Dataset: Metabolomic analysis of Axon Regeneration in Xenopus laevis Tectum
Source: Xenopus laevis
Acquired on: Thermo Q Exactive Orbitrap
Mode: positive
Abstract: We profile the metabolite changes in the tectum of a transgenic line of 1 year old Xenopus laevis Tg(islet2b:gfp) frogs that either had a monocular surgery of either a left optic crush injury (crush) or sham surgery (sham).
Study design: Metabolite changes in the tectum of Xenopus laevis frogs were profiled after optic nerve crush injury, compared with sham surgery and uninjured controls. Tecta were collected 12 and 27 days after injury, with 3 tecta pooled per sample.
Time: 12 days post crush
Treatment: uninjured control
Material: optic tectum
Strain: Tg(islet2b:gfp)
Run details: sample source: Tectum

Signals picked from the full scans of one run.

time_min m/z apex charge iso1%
3.05 272.2937 1.5e5 - -
3.05 71.0820 1.5e5 - -
3.05 153.1382 1.4e5 - -
3.05 350.3251 1.4e5 - -
3.05 344.2419 1.4e5 - -
3.05 206.1016 1.4e5 - -
3.05 528.3276 1.4e5 - -
3.05 244.2627 1.4e5 - -
3.05 203.1385 1.3e5 - -
3.05 402.3562 1.3e5 - -
3.05 188.1639 1.3e5 - -
3.05 91.0543 1.3e5 - -
3.05 430.3876 1.2e5 - -
3.05 155.0922 1.2e5 - -
3.05 376.3560 1.2e5 - -
3.05 327.3803 1.0e5 - -
3.05 278.2316 1.0e5 - -
3.05 113.0709 1.0e5 - -
3.05 328.3199 9.9e4 - -
3.05 254.1588 9.5e4 - -
3.05 106.0526 9.0e4 - -
3.05 461.2709 8.8e4 - -
3.05 368.2878 8.7e4 - -
3.05 356.2781 8.5e4 - -
3.05 536.3630 8.5e4 - -
3.05 291.2154 8.0e4 - -
3.05 322.1343 7.9e4 - -
3.05 336.2731 7.7e4 - -
3.05 342.3718 6.8e4 - -
3.07 115.1229 3.0e5 - -
3.07 133.0757 2.9e5 - -
3.07 184.1706 2.7e5 - -
3.07 148.0963 2.1e5 - -
3.07 263.0879 1.9e5 - -
3.07 160.1327 1.7e5 - -
3.07 98.0966 7.5e4 - -
3.07 393.2846 7.5e4 - -
3.08 132.1016 8.9e5 - -
3.08 166.0718 6.4e5 - -
3.08 182.1898 5.0e5 - -
3.08 118.0861 4.4e5 - -
3.08 312.2885 3.3e5 - -
3.08 320.2935 3.2e5 - -
3.08 179.1537 2.6e5 - -
3.08 101.1075 2.0e5 - -
3.08 400.3042 1.6e5 - -
3.08 362.3039 1.5e5 - -
3.08 378.3022 9.3e4 - -
3.08 178.1221 7.3e4 - -
3.10 67.0296 1.4e5 - -
3.10 89.7288 1.3e5 - -
3.10 85.0674 1.1e5 - -
3.10 137.0484 1.0e5 - -
3.10 139.0497 9.4e4 - -
3.10 160.0963 9.4e4 - -
3.10 76.0761 7.3e4 - -
3.10 157.0967 7.1e4 - -
3.12 86.7268 1.4e5 - -
3.15 167.1537 7.1e5 - -
3.15 81.3936 6.5e5 - -
3.15 79.0295 1.9e5 - -
3.15 240.1433 1.1e5 - -
3.15 120.0806 1.0e5 - -
3.15 171.1486 7.7e4 - -
3.15 210.1694 6.9e4 - -
3.17 746.6031 1.2e6 1 37
3.17 704.5197 7.8e5 - -
3.17 718.5719 6.4e5 - -
3.17 706.5362 5.1e5 1 47
3.17 248.2210 3.8e5 - -
3.17 84.6196 2.1e5 - -
3.19 480.2703 1.0e5 - -
3.19 144.1379 8.5e4 - -
3.20 84.0577 8.0e5 - -
3.20 829.5539 1.7e5 - -
3.20 399.2490 7.6e4 - -
3.22 88.1124 2.7e5 - -
3.22 92.5079 1.3e5 - -
3.22 86.8383 1.1e5 - -
3.22 919.6241 6.7e4 - -
3.24 243.1483 1.3e6 1 17
3.24 146.1170 1.0e6 1 9
3.24 784.5723 5.0e5 - -
3.24 282.3145 1.8e5 - -
3.24 580.3586 1.5e5 - -
3.24 170.1548 1.3e5 - -
3.24 826.5347 1.1e5 - -
3.24 816.5865 1.0e5 1 54
3.26 792.5875 1.3e6 1 53
3.26 818.6028 1.0e6 1 52
3.26 852.5503 1.0e6 1 49
3.26 229.1327 1.0e6 - -
3.26 89.6175 9.3e5 - -
3.26 794.6040 7.0e5 1 58
3.26 790.5715 6.3e5 1 54
3.26 830.5667 5.6e5 1 38
3.26 811.6019 5.2e5 - -
3.26 89.7290 4.6e5 - -
3.26 764.5560 4.3e5 1 41
3.26 86.7269 3.7e5 - -
3.26 766.5723 3.7e5 - -
3.26 828.5504 3.4e5 - -
3.26 554.2857 3.3e5 - -
3.26 89.6167 3.1e5 - -
3.26 86.9509 3.1e5 - -
3.26 530.2857 2.8e5 1 30
3.26 89.3935 1.9e5 - -
3.26 263.0879 1.8e5 - -
3.26 89.8413 1.7e5 - -
3.26 165.1381 1.6e5 - -
3.26 802.5349 1.6e5 1 41
3.26 81.1696 1.4e5 - -
3.26 87.0623 1.3e5 - -
3.26 89.8405 1.3e5 - -
3.26 794.5664 1.2e5 - -
3.26 342.3354 1.1e5 - -
3.26 282.1590 1.1e5 - -
3.26 226.1277 1.1e5 - -
3.26 741.4864 9.6e4 - -
3.26 84.3956 9.3e4 - -
3.26 89.9528 8.5e4 - -
3.26 92.7319 8.4e4 - -
3.26 276.1414 7.3e4 - -
3.29 770.6028 8.3e4 - -
3.29 371.3254 8.1e4 - -
3.29 646.4055 6.7e4 - -
3.29 533.3857 6.7e4 - -
3.29 709.4899 6.6e4 - -
3.31 786.5980 1.3e6 1 49
3.31 195.1485 1.3e6 1 12
3.31 746.6032 1.2e6 1 50
3.31 81.3936 1.0e6 - -
3.31 704.5198 9.8e5 1 47
3.31 810.5980 8.6e5 - -
3.31 209.1641 8.2e5 - -
3.31 744.5873 7.0e5 1 53
3.31 756.5514 6.7e5 1 49
3.31 214.1808 6.5e5 - -
3.31 84.5082 6.0e5 - -
3.31 716.5561 5.0e5 1 52
3.31 81.5051 4.5e5 - -
3.31 186.1482 4.5e5 - -
3.31 754.5353 4.0e5 1 47
3.31 81.3930 2.9e5 - -
3.31 620.3899 2.9e5 1 32
3.31 275.1378 2.5e5 - -
3.31 84.2842 2.4e5 - -
3.31 772.6189 2.4e5 1 60
3.31 700.4522 2.3e5 1 41
3.31 836.6028 2.1e5 - -
3.31 84.5075 1.9e5 - -
3.31 660.4209 1.8e5 - -
3.31 230.1360 1.8e5 - -
3.31 744.5515 1.8e5 1 48
3.31 752.5199 1.7e5 1 68
3.31 728.5197 1.5e5 - -
3.31 714.4675 1.4e5 1 41
3.31 718.5360 1.4e5 - -
3.31 767.5748 1.4e5 - -
3.31 812.6038 1.1e5 - -
3.31 86.0240 1.0e5 - -
3.31 742.5717 9.9e4 - -
3.31 92.6195 9.0e4 - -
3.31 772.5820 8.8e4 - -
3.31 81.6166 8.4e4 - -
3.31 806.5973 7.9e4 - -
3.31 274.2729 7.4e4 - -
3.31 330.2989 6.9e4 - -
3.31 768.5877 6.8e4 - -
3.31 89.9529 6.4e4 - -
3.33 746.5671 3.4e5 1 46
3.33 508.3015 2.8e5 1 28
3.33 84.6197 2.6e5 - -
3.33 81.1697 1.6e5 - -
3.33 674.4365 1.5e5 1 49
3.33 81.5044 1.3e5 - -
3.33 594.3742 1.2e5 - -
3.33 698.4366 9.2e4 - -
3.33 457.2923 9.1e4 - -
3.33 676.4522 8.9e4 - -
3.33 128.1431 7.2e4 - -
3.33 84.7311 7.0e4 - -
3.36 718.5720 7.4e5 1 46
3.36 706.5359 6.6e5 1 40
3.36 740.4834 1.8e5 - -
3.36 634.4053 1.4e5 - -
3.36 690.5405 1.1e5 - -
3.36 215.1171 8.3e4 - -
3.38 734.5679 4.2e5 - -
3.38 735.5715 4.0e5 1 27
3.38 142.1222 1.5e5 - -
3.40 199.0005 1.3e5 - -
3.40 168.1224 1.1e5 - -
3.45 167.1537 4.5e5 - -
3.47 91.1134 7.4e5 - -
3.47 94.0653 6.2e5 - -
3.47 134.0808 1.8e5 - -
3.47 94.0527 1.1e5 - -
3.48 219.1483 1.1e6 - -
3.50 788.6144 1.6e5 - -
3.50 678.4678 9.0e4 - -
3.50 121.0758 6.4e4 - -
3.52 622.4055 2.9e5 1 34
3.54 184.0724 1.1e5 - -
3.54 754.4991 7.2e4 - -
3.55 83.0682 1.7e5 - -
3.55 108.0682 9.8e4 - -
3.55 136.0753 8.9e4 - -
3.55 83.0689 8.0e4 - -
3.57 167.1537 3.5e5 - -
3.57 139.0691 1.2e5 - -
3.59 119.1443 6.8e4 - -
3.61 880.5086 9.3e5 1 55
3.61 464.3117 4.6e5 1 24
3.61 181.1328 4.5e5 1 12
3.61 136.1116 4.4e5 - -
3.61 650.4366 4.2e5 1 36
3.61 210.1480 3.9e5 - -
3.61 259.1431 3.6e5 1 18
3.61 126.1274 3.0e5 - -
3.61 245.1275 2.8e5 - -
3.61 213.1048 2.5e5 - -
3.61 227.1203 2.3e5 - -
3.61 530.3220 2.0e5 1 30
3.61 127.1227 1.6e5 - -
3.61 648.4210 1.6e5 - -
3.61 504.3064 1.5e5 - -
3.61 555.3617 1.2e5 - -
3.61 289.1170 1.2e5 - -
3.61 186.1498 1.2e5 - -
3.61 178.1332 1.1e5 - -
3.61 357.3461 1.0e5 - -
3.61 428.3717 1.0e5 - -
3.61 210.1593 9.7e4 - -
3.61 448.3403 8.9e4 - -
3.61 400.3405 8.6e4 - -
3.61 385.3773 8.1e4 - -
3.61 363.2757 7.4e4 - -
3.61 180.1376 7.4e4 - -
3.61 157.1330 6.7e4 - -
3.62 84.0577 7.6e5 - -
3.62 528.3065 6.1e5 1 33
3.62 88.1123 2.3e5 - -
3.62 114.1276 2.0e5 - -
3.62 460.2075 1.4e5 - -
3.62 225.1588 1.4e5 - -
3.62 524.2747 9.2e4 - -
3.62 113.0709 8.8e4 - -
3.62 501.2423 7.6e4 - -
3.62 323.1588 7.1e4 - -
3.64 89.0978 6.8e4 - -
3.66 102.1259 1.6e5 - -
3.68 494.2130 6.4e4 - -
3.71 184.0725 5.2e5 - -
3.71 478.2909 2.5e5 1 23
3.71 144.1378 1.4e5 - -
3.71 196.1437 1.3e5 - -
3.71 526.2708 1.2e5 - -
3.71 426.3560 8.3e4 - -
3.71 434.1921 8.2e4 - -
3.71 703.5719 7.9e4 - -
3.71 454.1818 7.3e4 - -
3.71 335.2446 6.4e4 - -
3.73 480.3065 8.9e5 1 27
3.73 570.3533 7.7e5 1 35
3.73 127.0863 4.9e5 - -
3.73 454.2909 4.5e5 1 21
3.73 482.3221 3.8e5 1 32
3.73 171.1485 3.8e5 - -
3.73 155.1173 3.4e5 - -
3.73 452.2752 2.7e5 1 28
3.73 546.3533 2.5e5 - -
3.73 882.5238 2.3e5 1 62
3.73 124.1118 2.0e5 - -
3.73 230.1757 1.9e5 - -
3.73 343.2941 1.4e5 - -
3.73 572.3689 1.3e5 - -
3.73 548.3689 1.3e5 - -
3.73 380.1453 1.3e5 - -
3.73 340.1142 1.1e5 - -
3.73 420.1764 1.1e5 - -
3.73 550.3843 1.0e5 - -
3.73 203.1479 1.0e5 - -
3.73 191.1536 1.0e5 - -
3.73 197.1278 1.0e5 - -
3.73 709.4421 9.6e4 - -
3.73 526.3111 9.3e4 - -
3.73 330.2988 9.2e4 - -
3.73 137.1069 8.6e4 - -
3.73 548.2725 7.6e4 - -
3.73 231.1120 6.9e4 - -
3.73 188.1638 6.4e4 - -
3.75 84.0577 7.5e5 - -
3.75 143.1174 2.5e5 - -
3.76 80.0498 8.3e5 - -
3.76 120.0555 3.3e5 - -
3.80 508.3379 3.1e5 - -
3.80 525.3621 1.6e5 - -
3.80 522.3325 1.4e5 - -
3.80 547.3567 1.2e5 - -
3.80 496.3559 1.0e5 - -
3.80 168.1223 1.0e5 - -
3.80 494.3025 8.2e4 - -
3.80 101.1092 8.0e4 - -
3.80 522.3795 6.8e4 - -
3.82 96.0558 3.1e5 - -
3.82 836.5398 1.0e5 1 48
3.83 95.0621 8.8e4 - -
3.85 98.0966 1.5e5 - -
3.85 317.2786 1.2e5 - -
3.85 184.1438 6.6e4 - -
3.89 90.0552 8.8e4 - -
3.90 147.1204 2.1e5 - -
3.90 522.3339 1.5e5 - -
3.90 494.3037 1.1e5 - -
3.90 137.1069 8.9e4 - -
3.90 990.6555 8.7e4 - -
3.90 621.3925 7.1e4 - -
3.90 987.6361 6.9e4 - -
3.92 525.3725 2.8e5 - -
3.92 502.2545 1.6e5 1 43
3.92 469.3099 1.6e5 - -
3.92 509.3414 9.3e4 - -
3.94 522.3740 1.3e5 - -
3.94 496.3567 1.1e5 - -
3.94 506.3223 6.6e4 - -
3.96 284.2056 8.0e4 - -
3.96 780.5138 7.8e4 - -
3.99 164.0912 4.5e5 - -
3.99 159.1122 1.5e5 - -
3.99 130.0859 1.2e5 - -
3.99 314.1446 8.9e4 - -
3.99 83.0669 8.4e4 - -
3.99 166.1221 7.5e4 - -
3.99 211.1433 7.1e4 - -
3.99 110.0600 6.4e4 - -
4.01 246.2054 1.1e6 - -
4.01 524.3692 9.0e5 - -
4.01 269.0869 8.1e5 1 15
4.01 468.3066 7.6e5 - -
4.01 167.1173 7.2e5 - -
4.01 412.2078 6.8e5 1 20
4.01 152.0562 6.6e5 - -
4.01 521.3412 3.7e5 - -
4.01 492.3064 2.9e5 1 37
4.01 508.3741 2.2e5 - -
4.01 114.0661 2.2e5 - -
4.01 542.2859 2.1e5 1 39
4.01 384.1765 2.0e5 - -
4.01 422.1920 2.0e5 - -
4.01 462.2232 2.0e5 - -
4.01 518.3220 1.9e5 - -
4.01 476.2390 1.6e5 - -
4.01 436.2077 1.5e5 - -
4.01 396.1766 1.3e5 - -
4.01 198.1118 1.3e5 - -
4.01 315.2630 1.1e5 - -
4.01 167.0632 1.0e5 - -
4.01 206.1743 9.1e4 - -
4.01 356.1454 8.4e4 - -
4.01 342.1298 8.2e4 - -
4.01 516.3053 8.1e4 - -
4.01 173.1068 8.1e4 - -
4.01 190.1431 8.0e4 - -
4.01 362.2522 7.9e4 - -
4.01 516.2700 7.6e4 - -
4.01 184.1438 7.4e4 - -
4.01 284.3219 7.3e4 - -
4.01 480.3430 6.8e4 - -
4.01 131.1176 6.7e4 - -
4.02 84.0577 7.2e5 - -
4.02 167.1537 2.6e5 - -
4.02 440.2391 1.5e5 - -
4.02 103.1248 1.2e5 - -
4.02 345.3097 7.4e4 - -
4.04 170.1282 2.0e5 - -
4.04 74.0979 8.0e4 - -
4.04 128.1067 7.2e4 - -
4.06 89.0978 9.6e4 - -
4.08 98.0431 1.7e5 - -
4.08 296.2420 1.3e5 - -
4.09 176.1275 1.1e5 - -
4.09 172.1326 6.9e4 - -
4.11 72.0812 7.3e5 - -
4.11 80.0499 6.7e5 - -
4.11 210.1692 1.1e5 - -
4.13 220.2052 6.6e4 - -
4.15 153.1017 8.0e5 1 9
4.15 97.0762 7.9e5 - -
4.15 554.3907 5.8e5 1 22
4.15 580.4062 5.5e5 - -
4.15 552.3749 4.4e5 - -
4.15 141.1017 4.2e5 - -
4.15 317.1483 3.6e5 1 13
4.15 295.1277 3.3e5 - -
4.15 195.0982 2.7e5 - -
4.15 135.0145 2.6e5 - -
4.15 183.1122 2.6e5 - -
4.15 182.1282 2.2e5 - -
4.15 626.3902 2.1e5 1 32
